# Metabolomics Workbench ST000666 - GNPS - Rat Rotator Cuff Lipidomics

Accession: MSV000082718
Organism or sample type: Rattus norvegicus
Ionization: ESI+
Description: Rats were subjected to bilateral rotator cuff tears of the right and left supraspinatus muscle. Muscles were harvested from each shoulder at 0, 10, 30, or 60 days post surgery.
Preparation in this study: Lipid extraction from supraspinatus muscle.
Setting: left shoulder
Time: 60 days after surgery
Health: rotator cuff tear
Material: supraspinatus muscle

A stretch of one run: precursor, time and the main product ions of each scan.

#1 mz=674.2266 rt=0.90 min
+++ (20-100%):
614.1807	616.1761	674.2255
++ (5-20%):
481.4097

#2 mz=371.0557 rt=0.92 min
+++ (20-100%):
195.0352	329.0074	371.0543
++ (5-20%):
116.9687	268.9485	310.9963	353.0461
+ (0-5%):
59.0638	184.8550	234.9993	252.9535	295.0029

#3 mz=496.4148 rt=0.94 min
+++ (20-100%):
59.0632	195.0354	283.1743	329.0068	371.0545	371.2957	438.3762
++ (5-20%):
177.1117	184.0733	268.9501	310.9994	353.0448	371.2430	409.2233	425.3390	437.3791	479.3959
+ (0-5%):
60.0674	184.8576	195.1209	268.2622	311.1712	371.2049	420.3582	421.3533	438.2823	460.2351	461.3192

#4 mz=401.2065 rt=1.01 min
+++ (20-100%):
59.0635	365.1375	401.2008
++ (5-20%):
289.0690	365.2931
+ (0-5%):
365.2451

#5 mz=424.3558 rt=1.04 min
+++ (20-100%):
59.0625	239.1468	424.3572
++ (5-20%):
149.0223	195.0347	230.2471	274.9740	338.9648	366.1944	389.3300	406.2906	407.2395	407.3399
+ (0-5%):
147.1158	177.1114	195.1198	230.1631	239.1673	318.2024	323.1457	341.0274	357.0163	366.2484	366.2709	366.3035	371.2647	382.2070	407.2885

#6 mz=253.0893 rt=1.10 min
+++ (20-100%):
59.0636	116.9683	195.0359
++ (5-20%):
253.0888

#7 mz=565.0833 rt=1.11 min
+++ (20-100%):
195.0352	371.0544
++ (5-20%):
253.0885	329.0080	565.0819
+ (0-5%):
310.9982	353.0458

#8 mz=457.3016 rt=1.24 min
+++ (20-100%):
195.0356	371.0536
++ (5-20%):
59.0632	268.9453	310.9963	329.0096	353.0488	371.2487	457.3011
+ (0-5%):
184.8523	269.0041	396.9793

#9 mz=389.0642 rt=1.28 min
+++ (20-100%):
195.0357
++ (5-20%):
116.9679	371.0533

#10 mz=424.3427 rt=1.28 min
+++ (20-100%):
195.0359	424.3432
++ (5-20%):
85.0298	230.2456	371.0560
+ (0-5%):
389.0654

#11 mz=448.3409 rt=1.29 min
+++ (20-100%):
424.3420	442.3529	448.3423
+ (0-5%):
85.0290	144.1025	157.0489	161.0952	195.0354	230.2450	371.0536	389.0583	389.2657	442.3893

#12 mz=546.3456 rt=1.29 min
+++ (20-100%):
361.2734	448.3427	502.2923	546.3470
++ (5-20%):
184.0725	185.0766	424.3434
+ (0-5%):
186.0778	203.1803	269.2275	442.3507

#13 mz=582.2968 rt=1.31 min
+++ (20-100%):
371.0536	372.0572	507.2479	546.3482	548.2754	566.3184	582.2896
++ (5-20%):
195.0366	196.0399	312.0056	330.0127	361.2726	383.2543	385.2729	448.3492	502.2929	505.2310	523.2212
+ (0-5%):
397.2953	442.3546	505.2072	526.2456	566.0904

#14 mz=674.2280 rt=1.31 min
+++ (20-100%):
507.2498	566.3226	582.2949	616.1771	674.2304
++ (5-20%):
184.0719	361.2742	371.0512	372.0528	383.2529	505.2243	523.2178	546.3364	548.2822	557.1591	614.1790
+ (0-5%):
343.1920	548.2578	582.3312

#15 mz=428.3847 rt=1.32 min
+++ (20-100%):
59.0630	136.0602	428.3808
++ (5-20%):
227.1073	234.1279	405.0034
+ (0-5%):
195.0427

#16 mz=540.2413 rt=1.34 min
+++ (20-100%):
337.2745	478.3196	479.1862	524.2739	540.2468
++ (5-20%):
327.2059	343.1945	434.2597	481.2298	497.1920
+ (0-5%):
361.2739	383.2556	428.3909	482.3221	524.4457

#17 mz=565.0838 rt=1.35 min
+++ (20-100%):
195.0359	371.0543
++ (5-20%):
310.9970	329.0072	478.3220	479.1862	540.2424	565.0874
+ (0-5%):
524.2751	540.4498

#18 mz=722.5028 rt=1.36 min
+++ (20-100%):
195.0359	371.0541	722.5046
++ (5-20%):
184.0732	310.9968	329.0073	565.0787	705.4775
+ (0-5%):
268.9521	291.2337	353.0448	479.1835	686.3955	704.4202

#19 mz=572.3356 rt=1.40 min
+++ (20-100%):
184.0729	482.3246	572.3343
++ (5-20%):
482.4062
+ (0-5%):
283.1743	464.3143	465.3781

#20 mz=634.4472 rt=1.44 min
+++ (20-100%):
634.4501
++ (5-20%):
184.0726	291.2317	413.2685	554.2885	617.4259
+ (0-5%):
133.0865	165.0904	177.1118	221.1387	247.2056	273.2215	335.2574	354.2804	403.2336	491.2856	493.3364	493.3645	499.1514	537.4451	554.4438	572.1853	573.4038	576.3379	617.1803	632.4588

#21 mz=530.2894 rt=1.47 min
+++ (20-100%):
387.2903	389.2690	528.3076	530.2891
++ (5-20%):
269.2293
+ (0-5%):
203.1802

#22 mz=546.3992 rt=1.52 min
+++ (20-100%):
184.0731	496.3399	546.3964
++ (5-20%):
478.3293	529.3748
+ (0-5%):
291.2317	403.2303

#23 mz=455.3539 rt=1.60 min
+++ (20-100%):
59.0634	271.1537	314.2769	397.2947	414.3217	455.3478
++ (5-20%):
165.0923	209.1201	291.2340	313.2742	330.9332	372.9416	393.0078	397.2642	414.3517	414.3670	437.2801
+ (0-5%):
149.0237	261.1228	353.0622	373.2121	398.2980	409.0145	413.2029	414.2345

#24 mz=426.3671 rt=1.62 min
+++ (20-100%):
59.0624	424.3419	426.3619
++ (5-20%):
230.2434	424.2734	424.3130
+ (0-5%):
85.0299	144.1040	149.0242	407.3250	407.3361

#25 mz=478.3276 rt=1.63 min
+++ (20-100%):
313.2714	424.3394	426.3589	478.3327
++ (5-20%):
163.0122	419.2531	426.3845	454.2588	454.2955
+ (0-5%):
86.0974	337.2763

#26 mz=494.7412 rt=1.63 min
+++ (20-100%):
424.3426	426.3553	478.3253
++ (5-20%):
313.2716	367.1917	419.2511	454.2981	454.3149	478.2607	478.3730
+ (0-5%):
163.0154	313.2853	368.2126	478.2182

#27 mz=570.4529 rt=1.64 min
+++ (20-100%):
184.0727	522.3562	544.3403
++ (5-20%):
339.2950	499.3511	504.3455	570.4601
+ (0-5%):
485.2557	553.4291

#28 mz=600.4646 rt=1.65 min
+++ (20-100%):
184.0730	580.3621	594.3076	594.3744	600.4672
++ (5-20%):
449.1961	478.2570	522.3516	534.2872	583.4450
+ (0-5%):
475.2095

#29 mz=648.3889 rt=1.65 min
+++ (20-100%):
184.0725	580.3588	594.3091	594.3752	600.4620	648.3865
++ (5-20%):
449.1921	459.2499	478.2588	518.3199	522.3528	534.2844	600.3152	600.3707
+ (0-5%):
419.1940	437.2351	475.1877	475.2161	540.3171	583.4371	600.2811

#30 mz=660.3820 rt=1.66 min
+++ (20-100%):
184.0726	580.3579	594.3071	594.3736	600.4682	648.3931	650.4032	660.3836
++ (5-20%):
459.2507	518.3311	522.3580	580.3926	594.4011	600.3257	600.4258	632.3962	650.1360	650.2662
+ (0-5%):
534.2888	544.3247	547.1656	583.4296	583.4484	601.2937	648.3293	648.4747	650.3263	650.4525

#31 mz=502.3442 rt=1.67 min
+++ (20-100%):
184.0734	478.3292	496.3413
++ (5-20%):
313.2745	502.3479
+ (0-5%):
419.2497

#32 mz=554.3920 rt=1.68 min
+++ (20-100%):
496.3385
++ (5-20%):
184.0726	459.2468	478.3305	518.3215	534.2928	554.3930

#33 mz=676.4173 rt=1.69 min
+++ (20-100%):
184.0729	496.3379	616.1735	676.4183
+ (0-5%):
478.3281	513.1850	518.3209	554.3888	557.1650	599.3289	599.3704	599.4409	616.2939	618.1829

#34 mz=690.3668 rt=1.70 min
+++ (20-100%):
184.0723	496.3384	616.1758	676.4183
++ (5-20%):
478.3267
+ (0-5%):
557.1594	616.2809

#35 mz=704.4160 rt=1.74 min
+++ (20-100%):
704.4121
++ (5-20%):
184.0732	539.4171	556.4401
+ (0-5%):
371.2299	415.2829	477.2267	496.3355	498.3454	510.3050	519.3701	556.3021	556.3803	632.3917	644.3782	686.3975

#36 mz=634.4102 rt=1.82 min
+++ (20-100%):
184.0730	339.2896	493.3537	537.4333	554.4630	574.1808	616.3554	617.1838
++ (5-20%):
451.3006	475.3373	480.3457	499.1556	561.1490	572.1808	616.1707	616.3900
+ (0-5%):
313.2704	449.3270	520.2743	575.2973	593.1729	617.4307

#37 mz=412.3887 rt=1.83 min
+++ (20-100%):
59.0631	217.0173	218.0211	412.3932
++ (5-20%):
149.0241	324.2221	352.0429	395.2630
+ (0-5%):
148.8837	250.9929	310.0352	354.3000

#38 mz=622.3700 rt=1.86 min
+++ (20-100%):
184.0725	622.3735
++ (5-20%):
522.3546
+ (0-5%):
327.2000	504.3456	540.3601	540.4446	604.0328

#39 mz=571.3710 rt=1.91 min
+++ (20-100%):
184.0727	510.3549	513.2227
++ (5-20%):
319.1942	492.3441	571.3681
+ (0-5%):
232.9820	250.9969	269.0045	337.2064

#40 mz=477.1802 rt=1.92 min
+++ (20-100%):
319.1948	337.2039	477.1817
+ (0-5%):
379.2523

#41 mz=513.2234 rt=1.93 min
+++ (20-100%):
480.3433	513.2224
++ (5-20%):
232.9820	250.9921	269.0036	319.1944	337.2046	339.2913	361.2778	443.2565	459.2485	502.2885	502.3219
+ (0-5%):
148.8899	186.0769	195.0351	462.3049

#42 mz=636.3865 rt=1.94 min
+++ (20-100%):
184.0727	636.3859
++ (5-20%):
480.3439	513.2235
+ (0-5%):
269.0038	319.1966	441.9871	618.0045

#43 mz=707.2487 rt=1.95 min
+++ (20-100%):
184.0731	636.3878	650.4022	707.2515
++ (5-20%):
427.0120	441.9835	445.0244	513.2219
+ (0-5%):
618.0090

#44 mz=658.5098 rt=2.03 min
+++ (20-100%):
594.3755
++ (5-20%):
184.0739	658.5114
+ (0-5%):
453.3239	532.3399

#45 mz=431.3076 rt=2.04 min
+++ (20-100%):
195.0348	237.0822	431.3139
++ (5-20%):
116.9678	134.9793
+ (0-5%):
59.0642

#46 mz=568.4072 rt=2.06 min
+++ (20-100%):
184.0727	510.3550	511.3592
++ (5-20%):
493.3492
+ (0-5%):
185.0767

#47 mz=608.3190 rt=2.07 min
+++ (20-100%):
184.0729	510.3558	511.3607	580.3619	608.3250
++ (5-20%):
492.2696	548.3016
+ (0-5%):
104.1081	439.3406	467.3371	493.3505

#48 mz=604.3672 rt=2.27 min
+++ (20-100%):
314.2082	421.3504	438.3804	463.3408	604.3640
++ (5-20%):
184.0729	239.1487	296.1979	313.2047	341.3059	378.1999	390.2778	438.2834
+ (0-5%):
204.0379	215.0900	295.1953	320.0886	332.2228	337.2182	356.2180	356.2539	377.2039	397.3230	441.3168	546.3380	546.3595	586.3498	587.3882

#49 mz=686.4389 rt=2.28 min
+++ (20-100%):
184.0714	463.3425	604.3608
++ (5-20%):
215.0882	341.3071	421.3500	438.3722	447.0289	503.3415	545.3878	604.3043	604.4235	626.1520	627.3479	668.3783
+ (0-5%):
313.2073	390.2827	448.0215	546.3583	586.3494	604.1319	624.3740	626.3017	626.3298	627.3179	668.4175

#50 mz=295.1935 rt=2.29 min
+++ (20-100%):
195.0354	237.0830	295.1938
++ (5-20%):
116.9668
+ (0-5%):
96.9921	101.1086

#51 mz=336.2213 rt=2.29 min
+++ (20-100%):
195.0340	237.0827	295.1946	313.2047	331.2181
+ (0-5%):
192.8859	235.0043	331.2389
